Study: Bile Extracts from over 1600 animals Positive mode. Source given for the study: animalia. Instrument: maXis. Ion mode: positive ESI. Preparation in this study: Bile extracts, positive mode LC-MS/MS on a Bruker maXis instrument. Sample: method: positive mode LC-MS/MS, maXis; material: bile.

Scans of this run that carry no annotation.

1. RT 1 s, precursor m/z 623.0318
#m/z, intensità
331.954, 127
393.971, 232
413.978, 156
415.973, 139
455.987, 215
475.994, 217
477.991, 412
540.007, 1000
558.018, 290
623.033, 811

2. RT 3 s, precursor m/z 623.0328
#m/z, intensità
331.954, 117
393.970, 229
413.977, 176
415.972, 148
455.985, 207
475.995, 262
477.988, 354
540.006, 1000
558.016, 325
623.032, 909

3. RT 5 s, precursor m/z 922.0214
#m/z, intensità
299.912, 50
301.098, 50
301.120, 67
622.051, 52
643.998, 52
922.017, 1000

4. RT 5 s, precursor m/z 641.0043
#m/z, intensità
351.996, 91
385.214, 82
395.964, 81
518.004, 87
601.868, 144
602.023, 1000
603.022, 267
604.047, 81

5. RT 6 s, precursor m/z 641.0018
#m/z, intensità
300.986, 175
333.162, 167
337.211, 212
540.015, 204
602.018, 1000
622.022, 185

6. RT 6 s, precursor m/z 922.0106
#m/z, intensità
301.137, 49
314.939, 49
348.935, 58
420.886, 49
558.894, 52
643.979, 48
790.000, 75
922.018, 1000

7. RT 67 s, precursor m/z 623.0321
#m/z, intensità
331.952, 140
393.971, 234
413.977, 151
415.971, 141
455.989, 209
475.994, 234
477.988, 390
540.006, 1000
558.015, 372
623.031, 904

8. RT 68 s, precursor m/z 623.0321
#m/z, intensità
393.969, 244
413.977, 161
415.970, 131
455.987, 234
475.994, 232
477.988, 396
540.005, 1000
541.012, 133
558.018, 337
623.031, 901

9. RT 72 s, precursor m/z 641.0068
#m/z, intensità
399.063, 150
429.000, 143
519.990, 146
540.010, 295
562.006, 150
601.896, 146
602.025, 1000
603.028, 239

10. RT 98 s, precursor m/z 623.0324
#m/z, intensità
393.971, 241
413.975, 159
415.974, 168
455.985, 203
475.995, 231
477.989, 439
540.005, 935
541.002, 119
558.018, 379
623.032, 1000

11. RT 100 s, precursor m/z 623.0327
#m/z, intensità
393.971, 218
413.976, 150
415.971, 140
455.988, 205
475.994, 220
477.991, 448
540.006, 1000
541.010, 124
558.016, 334
623.032, 974

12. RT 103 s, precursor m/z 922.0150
#m/z, intensità
212.930, 57
301.126, 84
331.188, 55
922.008, 1000

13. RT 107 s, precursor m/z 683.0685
#m/z, intensità
167.035, 51
329.943, 46
359.028, 51
540.003, 176
594.037, 49
621.907, 123
621.961, 230
622.034, 1000
622.961, 79
623.026, 189

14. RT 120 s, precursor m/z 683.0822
#m/z, intensità
359.238, 63
455.972, 63
540.010, 69
621.735, 46
621.828, 47
621.890, 71
621.936, 140
622.031, 1000
623.009, 80
623.041, 134

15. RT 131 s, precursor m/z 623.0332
#m/z, intensità
393.971, 260
413.976, 153
415.974, 160
455.985, 213
475.993, 225
477.988, 348
540.005, 1000
541.006, 142
558.019, 312
623.032, 927

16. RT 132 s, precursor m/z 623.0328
#m/z, intensità
331.953, 124
393.970, 262
413.976, 155
415.974, 137
455.989, 238
475.994, 247
477.990, 405
540.006, 999
558.018, 328
623.032, 1000

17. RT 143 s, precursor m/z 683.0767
#m/z, intensità
149.025, 49
289.946, 54
540.002, 114
582.010, 56
602.036, 69
621.948, 150
622.027, 1000
622.973, 61
623.022, 144
624.014, 59

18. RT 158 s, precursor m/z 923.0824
#m/z, intensità
226.029, 45
301.070, 1000
302.030, 37
302.074, 216
303.069, 109
304.063, 34
304.093, 25
512.026, 23
695.095, 25
796.789, 25

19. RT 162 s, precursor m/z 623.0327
#m/z, intensità
331.953, 132
393.972, 250
413.975, 177
415.970, 146
455.988, 188
475.994, 216
477.989, 397
540.006, 1000
558.017, 348
623.032, 971

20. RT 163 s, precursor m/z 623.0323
#m/z, intensità
331.954, 130
393.968, 223
413.976, 137
415.973, 128
455.985, 209
475.994, 196
477.989, 419
540.006, 1000
558.016, 307
623.032, 897

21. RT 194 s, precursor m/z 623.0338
#m/z, intensità
331.954, 128
393.972, 223
413.973, 151
415.974, 178
455.988, 181
475.994, 221
477.989, 361
540.007, 1000
558.016, 312
623.030, 891

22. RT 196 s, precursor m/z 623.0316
#m/z, intensità
393.973, 214
413.978, 139
415.973, 168
455.987, 220
475.995, 220
477.990, 420
540.006, 1000
541.010, 141
558.016, 328
623.032, 930

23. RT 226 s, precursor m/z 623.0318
#m/z, intensità
393.969, 195
413.975, 131
415.973, 132
455.988, 199
475.994, 183
477.987, 361
540.006, 1000
541.006, 107
558.016, 311
623.032, 959

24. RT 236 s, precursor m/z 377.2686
#m/z, intensità
155.090, 176
157.104, 260
169.105, 219
195.120, 260
197.131, 219
251.181, 1000
252.184, 282
269.189, 900
287.206, 194
305.214, 165

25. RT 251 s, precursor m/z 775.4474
#m/z, intensità
337.252, 169
462.266, 1000
463.269, 321
464.267, 97
480.276, 420
481.279, 126
482.278, 44
498.287, 290
499.291, 93
516.298, 112

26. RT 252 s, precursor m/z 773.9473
#m/z, intensità
337.252, 167
338.256, 43
462.266, 1000
463.269, 308
464.267, 93
480.276, 444
481.279, 133
498.287, 298
499.291, 96
516.297, 112

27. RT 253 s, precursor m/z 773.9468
#m/z, intensità
337.251, 156
462.266, 1000
463.269, 295
464.267, 94
480.276, 445
481.279, 132
482.277, 43
498.287, 276
499.291, 90
516.298, 104

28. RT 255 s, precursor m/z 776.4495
#m/z, intensità
337.251, 178
338.255, 57
462.267, 1000
463.269, 334
464.269, 108
480.277, 470
481.280, 161
498.288, 279
499.292, 84
516.297, 97

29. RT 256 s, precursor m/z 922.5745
#m/z, intensità
319.240, 54
337.252, 179
338.252, 74
462.268, 1000
463.270, 284
464.264, 73
480.276, 309
481.282, 94
498.290, 131
516.299, 59

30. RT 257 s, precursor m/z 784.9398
#m/z, intensità
337.255, 152
462.267, 1000
463.268, 256
480.276, 366
481.277, 114
498.287, 185
502.264, 106
520.268, 274
538.282, 871
539.286, 323

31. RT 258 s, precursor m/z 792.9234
#m/z, intensità
337.251, 226
462.267, 1000
463.272, 320
464.269, 152
480.275, 455
481.280, 118
498.288, 159
504.303, 121
538.279, 213
554.246, 113

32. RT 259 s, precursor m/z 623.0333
#m/z, intensità
331.954, 127
393.972, 245
413.977, 139
415.972, 153
455.987, 220
475.994, 240
477.990, 390
540.006, 1000
558.018, 340
623.032, 937

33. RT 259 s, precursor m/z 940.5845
#m/z, intensità
337.248, 187
371.253, 147
389.266, 97
462.267, 1000
463.270, 289
464.270, 97
480.274, 395
481.272, 125
498.283, 149
504.314, 109

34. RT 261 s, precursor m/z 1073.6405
#m/z, intensità
462.266, 570
463.257, 145
480.269, 224
504.312, 1000
505.313, 228
506.292, 143
522.328, 587
523.326, 186
538.285, 123
560.326, 138

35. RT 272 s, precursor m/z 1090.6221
#m/z, intensità
500.281, 428
501.290, 144
518.292, 854
519.295, 319
520.303, 194
536.303, 1000
537.308, 345
538.312, 175
554.312, 226
572.322, 282

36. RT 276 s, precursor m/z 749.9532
#m/z, intensità
339.270, 53
464.281, 1000
465.285, 345
466.283, 88
482.291, 173
483.294, 59
500.302, 122
501.306, 32

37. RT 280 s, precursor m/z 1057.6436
#m/z, intensità
464.282, 201
502.299, 93
504.313, 1000
505.317, 325
506.315, 85
522.324, 562
523.327, 180
540.334, 216
541.337, 66
558.345, 96

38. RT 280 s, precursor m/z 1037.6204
#m/z, intensità
464.282, 1000
465.285, 500
466.283, 247
482.294, 182
500.305, 148
502.297, 653
503.302, 181
504.312, 368
505.316, 163
522.326, 178

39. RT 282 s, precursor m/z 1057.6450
#m/z, intensità
379.299, 56
464.282, 152
504.313, 1000
505.316, 340
506.318, 100
522.323, 559
523.326, 195
540.334, 204
541.338, 58
558.346, 74

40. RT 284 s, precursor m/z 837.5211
#m/z, intensità
379.299, 60
504.312, 1000
505.317, 330
506.315, 101
522.323, 592
523.326, 225
524.325, 66
540.334, 193
541.336, 67
558.344, 80

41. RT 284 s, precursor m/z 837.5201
#m/z, intensità
379.299, 64
504.313, 1000
505.316, 330
506.314, 99
522.323, 582
523.327, 206
524.326, 64
540.334, 188
541.338, 74
558.345, 76

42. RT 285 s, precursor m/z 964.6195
#m/z, intensità
379.297, 79
504.313, 1000
505.316, 339
506.315, 96
522.322, 426
523.326, 141
524.323, 41
540.335, 81
541.334, 21
558.346, 22

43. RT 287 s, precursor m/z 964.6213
#m/z, intensità
379.297, 87
504.312, 1000
505.318, 335
506.318, 99
507.305, 23
522.322, 394
523.323, 125
524.336, 29
540.337, 69
558.350, 21

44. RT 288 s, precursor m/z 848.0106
#m/z, intensità
504.313, 841
505.318, 326
522.323, 526
523.326, 153
540.335, 168
544.309, 100
562.318, 224
580.326, 1000
581.332, 328
582.327, 91

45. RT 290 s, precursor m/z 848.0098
#m/z, intensità
504.313, 840
505.317, 283
522.323, 484
523.327, 173
540.333, 164
544.303, 108
562.317, 208
580.328, 1000
581.333, 310
582.328, 115

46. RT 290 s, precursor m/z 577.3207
#m/z, intensità
148.006, 347
379.299, 223
504.313, 1000
505.318, 358
506.309, 82
522.325, 146
526.297, 614
527.294, 77
544.307, 348
562.316, 218

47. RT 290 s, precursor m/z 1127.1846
#m/z, intensità
504.313, 616
505.314, 221
522.324, 763
523.329, 258
540.333, 589
541.339, 165
558.345, 315
580.328, 1000
581.328, 311
1115.687, 123

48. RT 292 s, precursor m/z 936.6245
#m/z, intensità
379.298, 88
502.299, 25
504.312, 1000
505.317, 338
506.315, 103
522.322, 415
523.330, 146
524.329, 55
540.331, 65
541.333, 24

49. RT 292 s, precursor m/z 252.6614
#m/z, intensità
108.012, 149
126.025, 1000
133.106, 152
145.106, 237
157.108, 149
159.120, 203
173.133, 138
185.130, 281
199.150, 232
239.183, 158

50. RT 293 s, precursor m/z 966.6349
#m/z, intensità
379.299, 78
504.312, 1000
505.316, 324
506.314, 96
522.324, 495
523.327, 138
524.328, 50
540.333, 87
541.337, 35
580.328, 38

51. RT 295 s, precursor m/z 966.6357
#m/z, intensità
379.299, 75
504.313, 1000
505.316, 331
506.315, 104
522.323, 519
523.326, 171
524.325, 56
540.333, 121
541.337, 39
558.345, 45

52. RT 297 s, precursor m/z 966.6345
#m/z, intensità
379.299, 75
504.313, 1000
505.317, 333
506.313, 96
522.323, 531
523.327, 163
524.325, 48
540.334, 116
541.336, 38
558.345, 40

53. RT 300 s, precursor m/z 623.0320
#m/z, intensità
393.971, 234
413.978, 131
415.970, 128
455.989, 195
475.993, 224
477.990, 389
540.006, 1000
541.013, 122
558.015, 312
623.031, 940

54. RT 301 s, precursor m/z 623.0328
#m/z, intensità
393.971, 223
413.978, 130
415.973, 128
455.985, 209
475.992, 230
477.990, 377
540.006, 1000
541.009, 123
558.017, 336
623.030, 915

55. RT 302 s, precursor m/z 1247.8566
#m/z, intensità
431.275, 1000
432.279, 258
433.283, 45
449.287, 25
839.565, 635
840.569, 344
841.573, 102
842.575, 20

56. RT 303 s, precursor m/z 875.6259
#m/z, intensità
157.088, 83
253.196, 68
355.263, 245
356.264, 62
373.274, 176
395.296, 137
413.303, 1000
414.306, 248
431.312, 559
432.319, 178

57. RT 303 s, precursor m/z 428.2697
#m/z, intensità
145.105, 85
161.133, 83
255.210, 181
257.231, 162
355.200, 90
355.262, 1000
356.267, 298
373.274, 183
413.273, 165
413.305, 157

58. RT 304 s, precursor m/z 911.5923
#m/z, intensità
351.303, 674
355.262, 1000
356.265, 285
369.314, 730
373.273, 949
374.276, 280
387.324, 440
449.271, 804
450.275, 220
467.281, 763

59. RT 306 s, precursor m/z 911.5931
#m/z, intensità
351.303, 771
355.262, 1000
356.267, 260
369.315, 798
370.317, 229
373.272, 821
387.324, 372
449.271, 770
450.275, 224
467.281, 593

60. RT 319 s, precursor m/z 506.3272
#m/z, intensità
109.104, 507
126.025, 763
135.120, 617
147.120, 519
159.120, 545
161.133, 603
201.162, 1000
215.181, 847
381.313, 534
506.322, 604
